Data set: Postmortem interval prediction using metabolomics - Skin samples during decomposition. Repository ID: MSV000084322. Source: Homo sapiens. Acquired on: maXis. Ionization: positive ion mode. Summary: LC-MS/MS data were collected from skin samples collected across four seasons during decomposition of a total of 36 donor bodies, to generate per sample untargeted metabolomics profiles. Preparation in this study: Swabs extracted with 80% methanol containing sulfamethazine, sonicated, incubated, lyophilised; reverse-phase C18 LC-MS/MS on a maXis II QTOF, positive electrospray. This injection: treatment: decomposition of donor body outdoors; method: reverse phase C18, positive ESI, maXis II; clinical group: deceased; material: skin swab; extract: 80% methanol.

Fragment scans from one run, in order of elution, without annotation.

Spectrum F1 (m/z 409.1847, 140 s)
m/z,相対強度
409.1840,100.00
391.1942,11.13
407.1894,3.41
357.2363,2.35
339.2179,2.08
251.1263,2.06
240.0968,1.81
407.1356,1.81
341.1641,1.79
399.0945,1.76
125.0613,1.59
392.1790,1.59
207.0949,1.57
305.0915,1.47
163.0733,1.45
108.0057,1.40
306.1205,1.35
351.0961,1.35
201.0517,1.32
183.0992,1.27
233.0817,1.20
380.1559,1.18
245.1505,1.05
249.2153,0.98
183.0596,0.91
303.1615,0.91
203.0467,0.88
227.1661,0.88
389.1407,0.88
387.1309,0.83
367.1047,0.76
291.1101,0.74
145.0394,0.69
205.9840,0.69
195.1051,0.66
235.0582,0.64

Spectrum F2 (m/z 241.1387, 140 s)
m/z,相対強度
241.1418,100.00
126.0552,13.18
195.0733,12.62
97.0268,9.82
164.9973,9.26
223.1247,9.12
151.0714,8.56
183.0468,8.56
207.1355,8.56
152.1180,8.00
207.0288,8.00
137.0666,7.71
111.0754,7.29
236.0923,7.29
162.0932,7.15
164.0741,7.15
206.0931,7.15
214.1166,7.01
189.1129,6.87
233.0418,6.45
95.0824,6.17
117.0855,6.03
148.0335,6.03
163.0495,6.03
121.0581,5.05
163.0765,3.65
99.0432,3.37
137.0152,2.24
181.0512,1.82

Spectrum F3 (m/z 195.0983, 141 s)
m/z,相対強度
195.0959,100.00
163.0793,21.24
177.0813,18.88
179.1088,18.88
107.0506,18.58
125.0992,16.52
167.0641,15.64
179.0724,15.04
170.9524,12.39
179.0342,11.21
150.0914,10.03

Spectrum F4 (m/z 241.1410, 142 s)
m/z,相対強度
241.1433,100.00
163.0776,32.37
171.0678,18.42
181.0871,15.53
165.0967,14.73
181.0457,14.73
183.0929,13.95
225.1459,13.42
233.0727,13.42
222.1109,12.89
177.0915,12.63
183.0608,11.84
101.0615,11.32
166.0748,10.79
135.0577,10.53
167.1155,10.27
204.1162,10.27
131.0779,9.47
195.1092,9.47
195.1532,9.21
200.2017,9.21
128.0874,8.95
223.1758,7.63
164.0504,7.37

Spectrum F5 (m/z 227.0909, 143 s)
m/z,相対強度
227.0881,100.00
155.0701,38.16
181.0520,35.72
209.0803,15.12
181.0190,8.83
209.1491,8.15
182.0557,7.98
123.0458,6.89
97.0642,6.81
140.0453,6.47
151.0908,5.38
179.0757,5.38
171.1274,5.13
191.1336,5.13
105.0232,4.96
142.0556,4.96
156.0666,4.71
104.0565,4.62
142.0770,4.62
172.9048,4.62
208.1844,4.62
116.0679,4.54
149.0577,4.12
167.0971,4.12
107.0835,4.03
179.0265,4.03
208.1447,4.03
210.1164,3.70
156.0488,3.28
198.0073,3.28
209.9633,3.28
163.9408,3.11
182.1565,3.11
173.0869,2.19
191.1109,2.02
185.0386,1.85

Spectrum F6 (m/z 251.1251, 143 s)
m/z,相対強度
136.0782,100.00
219.0917,84.17
204.1331,72.34
249.0598,65.79
221.1238,60.51
234.1199,55.23
229.9886,43.40
245.0204,42.09

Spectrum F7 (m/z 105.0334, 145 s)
m/z,相対強度
105.0348,100.00
105.0710,40.50
105.0126,29.30
105.1863,5.26

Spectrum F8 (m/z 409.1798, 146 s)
m/z,相対強度
407.1867,100.00
409.1841,77.93
250.0633,50.44
407.1511,38.87
268.0908,25.54
217.1127,16.37
211.1043,15.94
105.0345,14.84
228.1390,14.42
245.0467,14.42
124.0401,14.20
349.1705,12.23
85.0251,12.01
141.0497,12.01
225.0579,12.01
339.2166,12.01
327.0230,11.79
227.0679,11.57
201.0571,11.35
286.0678,11.35
178.0598,11.13
278.1700,11.13
349.2002,11.13
269.0806,10.92
211.0255,10.70
290.0266,10.70
317.1739,10.70
340.2412,10.48
249.0619,9.39
237.0484,9.17
333.1285,9.17
171.0590,8.95
385.9575,8.95
407.3426,8.95
193.1145,8.51
293.1557,8.51

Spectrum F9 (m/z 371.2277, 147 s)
m/z,相対強度
177.1132,100.00
133.0850,91.69
327.1965,65.59
221.1336,45.00
89.0557,44.46
221.0881,41.67
325.1036,41.67
284.1791,38.33
369.2233,37.79
265.1638,35.56
353.2196,35.00
281.0596,32.79
137.0659,32.23
175.0972,31.13
240.1421,29.46
328.1860,29.46
337.1105,28.90
222.1162,27.79
245.1360,27.79
246.0748,27.79
133.0517,24.45
181.0434,24.45
351.0984,24.45
337.1908,23.90
301.1613,23.33
369.0905,21.67
121.0245,20.00
215.0042,20.00
249.1577,20.00
283.1451,19.45
314.0639,18.90
335.1049,18.33
253.0904,17.23
369.1660,15.00
267.0819,13.33
369.2699,11.12

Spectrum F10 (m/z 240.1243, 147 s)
m/z,相対強度
240.1216,100.00
163.0715,20.74
111.0754,10.60
126.0545,10.29
159.1254,10.14
123.0431,9.99
179.0766,8.91
161.1002,8.29
95.0266,7.68
165.0933,7.68
223.1163,7.53
109.0699,7.22
217.0765,7.22
178.9920,6.92
181.0866,6.76
105.0312,6.60
199.1029,5.99
224.0862,4.15

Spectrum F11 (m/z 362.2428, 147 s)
m/z,相対強度
362.2394,100.00
163.0761,25.20
345.1330,6.95
105.0273,5.72
285.0455,4.02
297.8221,3.97
163.0323,3.17
254.0938,3.12
324.1707,2.84
164.0666,2.74
321.1994,2.69
237.1041,2.60
300.0978,2.60
257.1295,2.55
337.1990,2.50
317.1799,2.46
94.0679,2.41
342.9257,2.41
289.0940,2.36
201.0471,2.32
113.0651,2.27
165.0638,2.17
244.0797,2.17
270.8275,2.17
342.2297,2.17
182.0530,2.08
228.1268,2.08
345.2461,2.08
360.2384,2.08
343.2113,2.03
360.1393,2.03
315.0538,1.99
97.1030,1.94
164.0860,1.94
327.2481,1.94
332.1377,1.84

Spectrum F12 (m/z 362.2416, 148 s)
m/z,相対強度
362.2436,100.00
163.0751,25.07
209.1121,14.11
164.0810,8.86
165.0764,8.33
353.0746,6.30
325.0766,6.16
303.0724,5.93
195.1004,5.71
360.1825,5.71
227.1240,5.55
254.0438,4.65
360.2271,4.65
283.1624,4.58
205.0862,4.50
344.2007,4.50
339.2169,4.35
209.0564,4.05
333.2940,3.98
162.0605,3.83
123.0443,3.75
95.0592,3.53
133.0475,3.45
230.0717,3.45
163.0217,3.23
181.0379,3.23
284.0457,3.23
264.1067,3.15
354.1617,3.08
295.0688,2.78
331.1409,2.63
273.0723,2.10
314.0886,2.10
233.0815,1.88
359.6818,1.05

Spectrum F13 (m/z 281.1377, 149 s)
m/z,相対強度
281.1339,100.00
265.1412,36.35
228.0077,9.22
204.0443,8.97
245.2169,8.72
175.0715,7.84
152.9824,7.72
265.2236,7.47
279.0834,7.35
199.1129,7.22
123.0811,6.48
251.1197,6.35
165.0664,6.23
252.1456,6.23
265.2553,6.23
221.0638,6.10
269.1419,5.85
167.1402,5.73
253.0905,5.48
247.1148,5.23
141.0921,4.98
223.0984,4.98
236.9757,4.98
213.1178,4.86
121.1012,4.73
181.1580,4.73
264.1210,4.73
249.1632,4.61
157.1071,4.48
266.0417,4.36
241.0262,4.23
205.1922,3.86
245.1402,3.74
263.0345,3.74
243.1434,3.36
247.2496,2.99

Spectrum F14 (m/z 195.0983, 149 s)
m/z,相対強度
195.0986,100.00
131.0429,38.88
149.0648,31.31
135.0365,27.77
121.0676,26.77
136.0770,26.26
150.0866,21.21
162.0672,20.20
168.0619,19.20
178.0795,16.16
178.1478,7.07

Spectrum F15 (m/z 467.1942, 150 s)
m/z,相対強度
337.1067,100.00
181.0435,97.01
267.1189,87.01
412.1433,86.00
283.1436,74.99
151.0344,73.01
296.9716,69.00
281.1251,67.98
337.0732,66.01
465.2017,64.99
216.0425,63.02
295.0818,60.98
255.1214,57.00
361.1730,57.00
322.0344,55.00
334.2522,54.01
389.0217,53.02
279.1135,52.00
301.0978,51.02
194.0399,49.01
267.0715,49.01
316.0593,49.01
188.0647,48.00
251.1102,48.00
382.0873,48.00
168.9373,47.01
391.0859,47.01
327.0620,46.02
317.0606,45.00
322.2217,45.00
449.1446,45.00
215.0327,43.00
335.0967,40.99
168.0551,40.01
266.1402,40.01
275.0735,40.01

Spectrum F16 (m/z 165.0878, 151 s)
m/z,相対強度
165.0880,100.00
104.0533,12.13
159.0827,11.61
162.0137,10.74
163.0165,10.57
106.0310,10.05
142.9977,10.05
124.9898,9.01
149.0206,7.97
84.9596,6.76

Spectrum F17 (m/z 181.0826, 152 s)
m/z,相対強度
181.0845,100.00
113.0646,14.12
135.1188,11.80
177.9746,10.19
125.0741,9.95
139.1072,9.95
153.0927,9.72

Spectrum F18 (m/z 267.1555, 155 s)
m/z,相対強度
267.1559,100.00
249.1307,10.52
189.1699,4.52
250.1225,4.46
95.0898,4.40
251.1504,4.34
153.1341,3.69
215.1473,3.63
103.0124,3.57
177.9930,3.57
231.1346,3.39
250.1542,3.39
246.0501,3.15
248.1645,3.09
177.1096,3.03
231.0615,3.03
205.0810,2.97
233.1502,2.97
167.0376,2.91
187.0354,2.73
250.0898,2.73
207.0835,2.38
175.0921,2.32
249.0826,2.32
179.1198,2.20
186.9710,2.14
251.1210,2.14
251.2135,2.14
249.0339,2.08
174.8696,1.84
265.1286,1.84
167.0619,1.72
265.1485,1.72
231.1138,1.66
178.9581,0.83

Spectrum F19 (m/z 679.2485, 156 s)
m/z,相対強度
365.1349,100.00
337.1034,54.35
366.1361,23.68
338.1069,14.88
367.1547,4.33
365.0389,3.71
339.1210,2.61
338.0436,2.29
339.0822,2.02

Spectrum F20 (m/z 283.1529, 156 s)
m/z,相対強度
283.1527,100.00
265.1481,28.91
107.0877,23.01
139.1131,18.25
281.1420,12.70
227.1740,10.31
266.2568,9.41
265.2442,9.07
99.0854,8.28
188.1172,7.82
137.1336,7.26
95.0851,6.69
281.1763,6.69
167.1297,6.57
199.2057,6.35
239.0782,6.35
259.0789,6.35
155.1820,6.12
163.0693,6.01
197.0835,6.01
246.2345,5.90
149.1346,5.78
157.1171,5.67
175.0713,5.67
202.1312,5.67
244.0517,5.44
183.1051,5.22
195.0845,5.10
105.0351,4.99
265.1140,4.88
267.1605,4.76
224.0576,4.53
247.2270,4.42
149.0276,4.31
223.1399,4.31
207.0970,4.08

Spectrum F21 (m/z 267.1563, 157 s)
m/z,相対強度
249.1102,100.00
97.0965,43.82
249.0643,43.54
249.1499,28.09
207.1024,24.72
251.2056,24.72
250.1147,24.16
99.0364,19.68
184.0762,19.68
219.1007,19.68
248.1264,19.68
175.0919,17.70
248.2211,16.86
189.0872,16.58
231.1404,16.02
233.1409,15.45
221.1565,14.89
101.0615,14.61
161.0380,14.33
191.1454,14.05
111.0801,13.49
165.0954,13.49
191.0950,13.49
221.1206,13.49
251.1127,12.93
265.0923,12.93
251.1705,12.36
238.1145,12.08
181.0669,11.52
231.1033,11.52
205.8196,9.84
225.1498,8.99
205.1647,4.77

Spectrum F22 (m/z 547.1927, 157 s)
m/z,相対強度
337.1040,100.00
233.0771,13.94
338.1082,11.49
365.1342,6.93
373.1062,3.93
373.1331,3.49
387.1408,3.45
371.1510,3.41
365.1046,3.30
249.0655,3.01
339.0917,2.86
219.0635,2.79
370.1137,2.42
386.1585,2.35
196.9964,2.24
375.1211,2.20
315.0229,2.13
337.0045,2.09
167.0485,2.06
403.0778,2.06
544.1146,2.06

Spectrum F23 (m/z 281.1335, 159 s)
m/z,相対強度
281.1335,100.00
265.1358,43.92
279.1265,28.66
247.2466,26.49
263.1222,26.49
185.1462,23.99
194.1201,19.31
163.1405,18.69
225.0415,18.07
135.0455,17.76
241.0253,17.14
161.1258,16.20
245.2330,15.89
251.0694,15.89
279.2069,15.89
165.0912,15.26
165.1585,15.26
224.1013,14.95
259.9314,14.95
153.0596,14.33
251.1190,14.33
220.0464,14.01
121.0390,13.71
207.0492,13.09
109.0644,12.46
167.0843,12.46
246.2258,12.46
192.0734,12.15
279.1649,11.84
167.0630,10.28
222.0824,9.97
279.0882,9.97
262.1708,9.66
191.0921,8.10
195.0365,7.79
261.2145,7.48

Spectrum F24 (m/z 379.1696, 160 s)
m/z,相対強度
193.0865,100.00
163.0777,87.11
207.1028,40.97
167.0736,26.37
377.1837,26.37
185.0997,22.92
193.0618,22.92
171.0222,20.92
270.0785,20.63
120.0537,19.20
155.0692,19.20
245.1172,18.91
337.1945,15.76
189.0760,15.48
189.0918,15.19
181.0682,14.90
194.0866,14.90
224.0934,14.90
165.0577,14.61
159.1042,13.46
195.0123,13.46
211.1034,13.46
325.1662,13.46
363.0978,13.46
198.0733,13.18
251.0950,12.61
325.0881,12.61
359.1430,12.61
149.0398,12.04
355.2007,12.04
207.0679,11.75
329.0929,11.75
210.0037,11.46
266.9078,11.46
278.0619,11.46
203.0580,11.18

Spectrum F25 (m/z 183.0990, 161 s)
m/z,相対強度
183.0965,100.00
109.0578,6.36
95.0536,6.26
124.0466,6.26
159.9661,6.15
165.0733,6.15
136.0776,5.20
148.9652,4.45
169.9198,4.35
143.1082,3.71
155.0708,2.33

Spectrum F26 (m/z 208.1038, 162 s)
m/z,相対強度
191.1319,100.00
107.0817,75.00

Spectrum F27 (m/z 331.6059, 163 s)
m/z,相対強度
149.0573,100.00
98.9768,43.38
163.0703,27.00
249.1129,26.25
219.1006,23.46
116.9802,17.32
207.0987,17.32
236.1560,15.64
166.0173,15.45
243.0135,15.45
150.0739,14.89
277.0830,14.71
253.1175,14.53
194.1441,13.60
225.0009,13.40
253.0704,13.40
320.1002,13.22
168.0033,13.04
211.0779,13.04
315.1017,12.85
167.0681,12.29
188.0773,12.10
233.0194,12.10
193.0805,11.18
279.1479,11.18
186.0887,10.99
295.1363,10.61
109.0295,9.87
217.0766,9.87
253.0378,9.87
137.0576,9.69
162.9919,9.69
205.0734,9.69
105.0728,9.50
106.0205,9.50
220.0813,9.50

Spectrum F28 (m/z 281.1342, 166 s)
m/z,相対強度
281.1346,100.00
265.2491,10.05
209.0822,7.03
223.0970,6.62
265.1024,6.37
153.1293,6.21
279.0990,6.21
97.0757,6.05
234.0333,5.80
139.0305,5.64
165.0895,4.98
247.2435,4.90
157.0994,4.82
149.1214,4.74
177.0554,4.66
171.1288,4.49
125.1023,4.33
197.1168,4.25
227.1850,4.25
263.1294,4.25
150.0917,4.17
99.0491,4.09
163.1444,4.09
195.1092,4.09
237.0104,4.09
241.0207,4.09
97.0629,3.76
247.2108,3.76
101.0557,3.68
198.1248,3.68
203.0511,3.68
206.1618,3.59
265.1256,3.51
216.1035,3.43
263.1885,3.35
115.0483,3.11

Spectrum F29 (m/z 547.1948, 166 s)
m/z,相対強度
337.1044,100.00
338.1035,15.65
545.1978,14.03
233.0774,9.59
181.0449,7.91
365.1301,4.31
339.1062,4.27
547.1917,4.07
267.1488,3.57
343.1181,2.62
227.1643,2.56
307.1439,2.52
265.0515,2.32
203.1190,2.25
237.0733,2.15
220.0547,2.02
289.0653,2.02
347.1817,2.02

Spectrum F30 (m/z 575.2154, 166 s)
m/z,相対強度
365.1345,100.00
337.1087,81.01
261.1133,25.15
365.0978,23.00
338.0883,19.27
261.0899,17.61
366.1311,17.61
205.1163,8.12
267.1239,7.73
231.0520,7.34
211.0338,7.14
293.0392,6.85
366.0832,6.85
250.1141,6.56
323.1363,6.56
233.0469,6.07
181.0483,5.87
234.0215,5.87
259.0901,5.87
263.1224,5.68
265.1345,5.48
288.0528,5.48
440.0161,5.48
167.0749,5.38
291.1037,5.38
329.1972,5.28
335.0461,5.28
447.1926,5.18
195.0611,5.09
255.0889,4.99
367.1389,4.99
525.2542,4.99
291.1280,4.79
292.1312,4.79
327.1259,4.79
336.9952,4.79
